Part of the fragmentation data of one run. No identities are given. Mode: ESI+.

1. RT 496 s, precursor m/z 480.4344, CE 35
438.9515	100
421.1338	100
408.1095	70
379.3990	63
395.8641	59
450.9496	48
463.5664	48
400.9909	42
306.9694	41
357.7569	37
422.0331	37
434.6843	33
416.9904	30
464.2368	30

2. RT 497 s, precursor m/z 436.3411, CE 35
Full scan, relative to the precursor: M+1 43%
391.0942	100
390.3534	15
148.9524	4

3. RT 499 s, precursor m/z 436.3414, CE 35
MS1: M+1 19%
390.9529	100
149.0331	3

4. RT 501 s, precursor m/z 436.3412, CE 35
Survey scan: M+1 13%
391.0883	100
390.4185	12
148.9076	4

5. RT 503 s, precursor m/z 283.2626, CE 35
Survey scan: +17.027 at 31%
265.2082	100
247.1459	41
135.1695	14
94.8922	14
149.1027	13
163.1667	11
109.0058	10
177.1295	10
123.1486	10
97.0228	9
121.0742	9
266.9586	8
213.2348	6
242.0608	6
236.9676	6
137.1123	5
151.1301	5
129.0018	5

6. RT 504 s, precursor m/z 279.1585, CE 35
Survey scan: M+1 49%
205.0091	100
148.9594	32
261.1929	18
166.9077	9
237.8987	9
233.1700	5
237.2137	4
221.2601	4
222.9076	3
145.0863	3
161.2021	3
243.1818	2
123.0623	2
107.0950	2

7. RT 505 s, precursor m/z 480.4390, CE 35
433.7518	100
437.7574	94
444.2263	60
421.2558	56
434.9259	53
392.7508	45
439.4355	33
396.2266	28
417.4410	28

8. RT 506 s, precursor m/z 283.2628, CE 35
265.2023	100
247.2755	44
135.0517	18
95.0008	16
149.1273	12
109.0095	11
121.1138	10
241.1790	10
163.1908	10
267.1735	8
177.1739	8
242.0172	6
185.0717	6
137.0958	5
111.0805	5
125.0832	5
122.9396	4
97.0628	4

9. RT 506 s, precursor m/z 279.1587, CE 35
204.8036	100
149.0052	26
261.0281	12
232.9525	5
167.0721	5
223.1742	3
238.2560	3
221.2492	2
243.0310	2

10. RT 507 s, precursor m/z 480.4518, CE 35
462.3802	100
392.9973	98
372.1175	76
464.9564	45
405.9847	42
433.7299	38
468.9499	35
382.7436	31
444.8571	29
401.1209	29
388.2708	27
221.1286	26
225.1549	24

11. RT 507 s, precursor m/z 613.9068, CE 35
358.0085	100
597.5001	72
359.2107	68
586.4625	68
462.8806	65
470.4118	32
334.0114	25

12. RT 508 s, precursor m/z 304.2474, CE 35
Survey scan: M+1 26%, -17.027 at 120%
286.9150	100
262.8707	89
286.0812	27
258.9092	17
263.8596	15
199.0223	10
257.8157	8
214.7828	2
245.1139	2

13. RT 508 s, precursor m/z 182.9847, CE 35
141.8595	100
165.0397	2

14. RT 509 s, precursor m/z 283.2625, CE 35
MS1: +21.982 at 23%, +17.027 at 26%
265.2159	100
247.2011	54
135.0883	22
95.0184	19
163.1192	13
109.0938	11
237.0428	10
148.9929	10
121.0318	9
227.1139	6
165.0273	5
168.9946	5
267.0290	4
107.1472	4
123.0611	4
139.1070	4
110.9988	4
93.0361	3

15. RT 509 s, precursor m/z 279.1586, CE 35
204.8154	100
148.9240	36
261.0748	13
167.0501	9
233.1041	6
255.7769	4
238.1194	3
200.9197	3
243.0861	3
234.9183	2

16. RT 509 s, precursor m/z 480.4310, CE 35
439.0063	100
434.8872	59
462.9591	43
290.8911	32
318.9786	28
456.0394	28
457.5549	24
375.6538	20
451.6808	20
437.0199	19
461.8459	17
420.9066	15

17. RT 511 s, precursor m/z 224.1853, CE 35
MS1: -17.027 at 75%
182.9146	100
206.9550	93
208.0817	16
177.9814	4
200.8223	4

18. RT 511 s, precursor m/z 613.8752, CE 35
541.8688	100
492.2382	51
567.7211	50
596.3921	42
357.0436	37
355.7894	32
467.0493	30
268.9637	30

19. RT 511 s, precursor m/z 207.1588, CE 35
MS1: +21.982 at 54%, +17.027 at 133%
151.0618	100
132.9846	59
145.0687	34
189.0681	7
160.9401	6
191.0378	5
165.9398	3
147.1499	2
119.0643	2
162.9443	2
123.1052	2
106.9887	2

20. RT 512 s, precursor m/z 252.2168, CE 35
207.1131	100
210.9613	20
233.9610	17
228.7434	6
235.0283	4
139.9480	3
176.1042	2

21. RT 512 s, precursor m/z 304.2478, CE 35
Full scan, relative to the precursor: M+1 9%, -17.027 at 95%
286.9236	100
262.8860	84
286.0421	32
199.0469	20
258.1049	14
263.9236	13
259.1664	6
218.8185	5
241.0539	5
280.7184	5
283.2785	3
140.9379	3

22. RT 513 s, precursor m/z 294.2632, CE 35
249.0452	100
276.0004	4
253.0011	4

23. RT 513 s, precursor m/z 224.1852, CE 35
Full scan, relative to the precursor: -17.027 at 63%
182.8692	100
207.0354	83
208.1463	16
200.8428	5
178.1282	5
205.9951	4

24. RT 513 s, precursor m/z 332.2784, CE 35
313.9506	100
290.9935	60
286.0540	27
253.1370	26
290.3157	26
270.2492	19
308.7060	17
317.0795	14
254.1568	13
315.1155	13
287.7599	12
291.7457	12
268.1380	11
123.1082	9
300.1158	9
296.2101	8
271.8621	7
255.9090	6

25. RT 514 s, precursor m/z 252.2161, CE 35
207.0736	100
210.9181	20
234.0449	12
235.1339	5
194.0607	3
223.9242	3
132.9709	3

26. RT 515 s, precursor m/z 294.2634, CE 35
249.0569	100
252.8003	5
275.9357	4
173.0271	3

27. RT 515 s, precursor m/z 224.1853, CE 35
207.0510	100
182.8472	99
208.0766	24
177.8456	10
206.0776	4
164.9784	2
203.9795	2

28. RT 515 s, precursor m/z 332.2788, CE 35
313.9098	100
290.9529	44
314.9921	28
308.3070	28
255.7645	23
273.0301	15
286.0027	13
269.2512	12
323.2615	10
254.0296	10
288.9286	10
290.1050	10
223.1566	8
241.1765	7
237.0221	5
219.0001	5
309.9052	5
198.2028	4

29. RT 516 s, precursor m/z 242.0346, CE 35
200.9350	100
223.2186	40
224.0671	16
205.1944	15
94.8765	13
140.9616	12
199.1164	8
172.0644	6
195.9127	6
97.0767	6
115.0070	6
165.0400	6
135.0981	6
123.0037	6
225.0915	5
214.0558	4
107.1427	4
206.1529	3

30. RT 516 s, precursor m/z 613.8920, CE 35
355.9332	100
597.1960	56
357.3956	53
268.9933	50
572.8561	26

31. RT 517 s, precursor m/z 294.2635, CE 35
248.9849	100
252.9484	5
275.9403	3

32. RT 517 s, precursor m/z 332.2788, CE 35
313.9814	100
290.9290	52
314.9703	24
292.0083	20
256.1561	15
273.0507	13
285.9509	13
254.0573	10
286.9219	10
304.9104	10
154.9744	6
254.9373	6
126.9755	5
116.0212	4
253.1932	4
237.1703	4
205.9626	3
220.2188	3

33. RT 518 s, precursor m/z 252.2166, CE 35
207.1361	100
211.0045	30
234.0070	19
205.8943	6
234.9953	6
229.0338	5
151.0961	3
224.1691	3
238.0915	3
118.0295	3
132.8563	3

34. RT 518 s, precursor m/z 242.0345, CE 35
200.8700	100
223.1988	45
224.1300	29
81.0590	19
196.0303	16
205.1413	12
149.1459	8
107.1468	8
150.0557	7
136.1769	7
123.0727	7
96.8756	6
206.2078	5
99.0531	5
185.0875	4
197.1224	4
183.0988	4
179.1794	4

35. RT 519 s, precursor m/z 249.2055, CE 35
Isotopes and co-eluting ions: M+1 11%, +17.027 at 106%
173.0419	100
114.8957	30
117.0128	13
230.9872	9
174.9579	8
100.9647	5

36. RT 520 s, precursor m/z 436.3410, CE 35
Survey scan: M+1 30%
392.0312	100
390.9779	13
419.1505	7
396.1295	5
421.3362	3

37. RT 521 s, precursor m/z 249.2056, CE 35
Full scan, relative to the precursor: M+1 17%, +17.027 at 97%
172.9475	100
114.9466	36
116.9832	13
174.9172	10
230.9958	8
101.0030	5
203.0531	4
133.0221	2
193.0741	2

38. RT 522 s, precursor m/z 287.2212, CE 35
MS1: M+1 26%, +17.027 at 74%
269.1172	100
224.9693	63
174.9412	63
269.9839	46
245.9229	44
223.0619	29
199.1035	26
171.0378	23
187.0218	17
176.9530	16
258.9485	15
136.9176	11
124.9194	11
223.9343	11
98.9217	11
203.0664	9
188.9102	9
184.0545	8

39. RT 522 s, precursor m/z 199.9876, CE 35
158.8310	100
183.1329	4
181.9654	3
181.0620	2
111.0687	2

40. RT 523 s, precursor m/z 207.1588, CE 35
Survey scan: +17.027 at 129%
151.0741	100
133.0145	59
145.0284	35
89.0098	21
189.1123	13
161.0656	4
165.8647	4
164.9706	3
191.0265	3

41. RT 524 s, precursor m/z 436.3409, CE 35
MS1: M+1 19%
391.0124	100
390.3774	17
418.1083	4
149.0291	4
278.9665	3
391.6656	2

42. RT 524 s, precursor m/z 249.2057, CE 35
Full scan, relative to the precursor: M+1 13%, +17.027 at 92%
173.0072	100
114.9420	34
117.0716	13
174.8385	9
231.1350	8
100.9734	6
193.0162	3
202.9722	2

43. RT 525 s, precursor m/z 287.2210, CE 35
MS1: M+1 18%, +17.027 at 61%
269.2644	100
245.9472	73
175.0342	53
224.9154	52
177.0454	32
199.2253	31
270.1245	28
124.9474	28
223.0550	27
231.1881	25
173.1959	19
144.9799	19
149.0930	18
186.8649	16
241.1334	16
163.0516	14
215.0979	14
110.9143	12

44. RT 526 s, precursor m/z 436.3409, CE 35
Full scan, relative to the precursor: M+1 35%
390.9233	100
149.0087	3
279.0242	3
418.9729	2

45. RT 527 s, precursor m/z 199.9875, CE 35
158.9427	100
183.0466	4
182.0752	3
110.9588	2

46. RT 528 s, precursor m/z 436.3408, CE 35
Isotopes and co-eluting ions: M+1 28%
391.0066	100
278.8340	3
149.0277	2

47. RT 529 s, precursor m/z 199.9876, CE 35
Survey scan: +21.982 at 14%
158.8359	100
183.0838	4
110.9938	3
182.0967	3
181.1656	2
176.8794	2

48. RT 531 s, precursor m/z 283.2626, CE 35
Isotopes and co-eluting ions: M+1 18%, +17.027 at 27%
265.2138	100
247.2871	36
135.0620	18
108.9690	16
94.9972	16
121.0411	10
149.0277	10
213.1489	9
151.0694	8
266.9981	7
241.1264	6
93.0206	5
268.1133	5
199.0909	4
123.0861	4
163.0646	4
96.9897	4
155.0868	4

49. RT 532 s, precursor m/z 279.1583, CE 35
204.8513	100
149.0711	32
261.2014	13
237.9400	13
233.0478	5
236.1867	4
243.2395	4
167.0041	3
200.8794	2

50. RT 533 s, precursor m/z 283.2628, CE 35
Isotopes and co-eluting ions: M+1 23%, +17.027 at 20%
265.2134	100
247.2566	46
95.0096	24
149.1047	17
135.1193	16
108.8999	13
121.0506	9
241.1107	8
107.0848	8
267.1094	7
165.1227	7
236.9075	6
242.0159	6
177.1875	5
163.1662	4
111.0885	4
123.0451	4
225.2161	4

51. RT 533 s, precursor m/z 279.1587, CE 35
204.7816	100
148.9379	27
261.0591	16
237.9672	8
221.0652	7
167.0179	6
237.2778	5
243.2877	4
263.1756	4
222.9933	3
95.0527	3
201.0624	3
203.2186	3
250.9389	2

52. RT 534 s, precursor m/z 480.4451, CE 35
461.9703	100
394.2169	19
438.7314	17
372.0093	16
426.6955	16
421.1734	16
450.9864	13
433.6758	13
439.5000	13
367.7986	12
430.1779	9
462.6913	9
436.7081	6

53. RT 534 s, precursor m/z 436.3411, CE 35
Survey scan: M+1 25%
392.0618	100
390.8114	15
418.8539	6
149.0651	4
393.9849	3
395.8699	3
396.7053	2
421.2450	2

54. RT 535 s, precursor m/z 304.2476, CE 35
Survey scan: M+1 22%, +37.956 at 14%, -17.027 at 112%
262.9191	100
286.7692	87
286.0198	24
280.6887	19
263.9228	12
199.1165	7
259.1398	5
276.8358	4
296.7578	3
245.0461	3
243.0277	3
281.9048	3
289.0040	3
218.8784	3
231.8560	2

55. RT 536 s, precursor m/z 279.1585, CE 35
204.9286	100
148.9648	42
261.1677	14
166.9772	11
201.1739	8
232.9365	4
207.1264	2
202.8788	2
243.2770	2

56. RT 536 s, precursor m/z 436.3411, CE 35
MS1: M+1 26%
392.0658	100
391.0021	13
418.8958	7
420.1552	3
396.2221	3
401.8824	2

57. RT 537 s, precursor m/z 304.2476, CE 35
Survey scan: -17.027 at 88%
286.8736	100
262.7643	98
280.7317	20
263.9091	15
258.9645	14
285.8821	12
199.1534	11
218.9291	6
111.0662	4
268.1559	3
258.0260	3

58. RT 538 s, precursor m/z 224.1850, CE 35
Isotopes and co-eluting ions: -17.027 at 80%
182.9781	100
207.1005	92
208.0707	25
200.7760	7
177.9273	5
206.1079	4

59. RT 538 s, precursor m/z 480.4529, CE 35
438.9330	100
438.0158	63
454.1171	47
464.5421	31
433.9931	31
452.0840	27
416.7246	18

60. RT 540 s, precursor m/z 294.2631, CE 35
248.9786	100
172.9707	3
276.0387	3
252.8396	3

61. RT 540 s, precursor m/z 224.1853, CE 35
182.9288	100
207.0840	84
207.9698	17
177.8544	7
200.7785	5
206.0310	3
204.0780	3

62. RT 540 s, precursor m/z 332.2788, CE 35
290.9685	100
313.9806	100
272.9957	32
274.1087	19
315.0222	17
255.8987	16
285.9592	14
286.8868	13
269.2634	8
230.9076	7
289.1105	7
254.2764	6
289.7192	6
210.8688	6
270.0180	4
96.9507	4

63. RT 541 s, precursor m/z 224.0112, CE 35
182.8819	100
207.0652	38
208.0144	19
153.0600	7
200.8530	7
152.0036	4
178.0784	3
209.9230	2

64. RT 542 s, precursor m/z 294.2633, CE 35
249.0681	100
252.9226	4
276.0305	3
172.9449	3

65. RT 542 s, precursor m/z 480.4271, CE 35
463.0826	100
451.4946	77
433.7587	58
468.9289	52
438.9419	45
459.4771	38
420.8081	37
392.8468	33
453.0609	32
452.3882	24
405.8025	21

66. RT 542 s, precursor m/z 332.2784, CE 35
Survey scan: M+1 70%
313.8549	100
290.8447	63
315.0648	33
273.0027	26
287.1542	23
291.8614	21
296.8594	14
308.9369	13
254.1157	12
220.0157	11
285.7050	10
219.1300	9
295.9017	8
230.9015	8
111.0227	7
227.2529	6
287.8698	6
141.9142	6

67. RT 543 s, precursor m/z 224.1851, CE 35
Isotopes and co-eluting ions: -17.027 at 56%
182.8902	100
207.0408	85
208.0359	19
177.9969	6
210.0568	2
205.9728	2
179.9965	2

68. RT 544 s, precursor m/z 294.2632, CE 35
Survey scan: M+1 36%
248.9942	100
276.0278	4
252.7596	3
276.9945	2

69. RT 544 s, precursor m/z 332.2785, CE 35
313.8951	100
290.9823	35
292.0897	15
272.8619	14
290.0809	12
268.9039	11
251.1604	7
314.7970	7
297.2274	6
313.1776	5
124.8943	5
302.0629	5
296.3368	4
252.1105	4
113.8729	4
248.0836	4
205.1589	4
195.0007	4

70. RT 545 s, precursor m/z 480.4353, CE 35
462.9540	100
439.2109	95
461.9311	89
421.0199	44
401.2224	44
434.0858	35
411.7094	26
407.9151	18
367.8961	16

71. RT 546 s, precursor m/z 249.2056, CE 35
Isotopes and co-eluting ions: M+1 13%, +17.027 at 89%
172.9588	100
114.9573	27
117.0067	10
231.0487	9
174.9996	8
100.9638	4
190.8064	3

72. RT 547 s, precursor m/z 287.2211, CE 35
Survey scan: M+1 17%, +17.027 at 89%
224.9001	100
269.1812	100
245.2528	79
174.7874	75
177.0132	70
246.0502	67
199.0984	64
110.9361	49
240.8714	48
124.9735	44
222.9293	43
186.9779	38
247.0045	36
227.0850	32
275.3220	22
266.3187	22
204.0097	17
163.0686	16

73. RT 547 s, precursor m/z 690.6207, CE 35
671.9922	100
669.7571	88
655.3187	79
628.2322	69

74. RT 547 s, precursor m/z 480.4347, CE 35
461.8978	100
433.8082	41
462.9925	28
373.9069	27
333.2170	21
449.9258	20
421.0473	19
371.3940	13
406.1256	10
439.3822	9

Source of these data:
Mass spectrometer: LTQ-FT (Thermo Fisher Scientific)
Sample: blank or medium control
Title: LC-MS analysis of parsley
Accession: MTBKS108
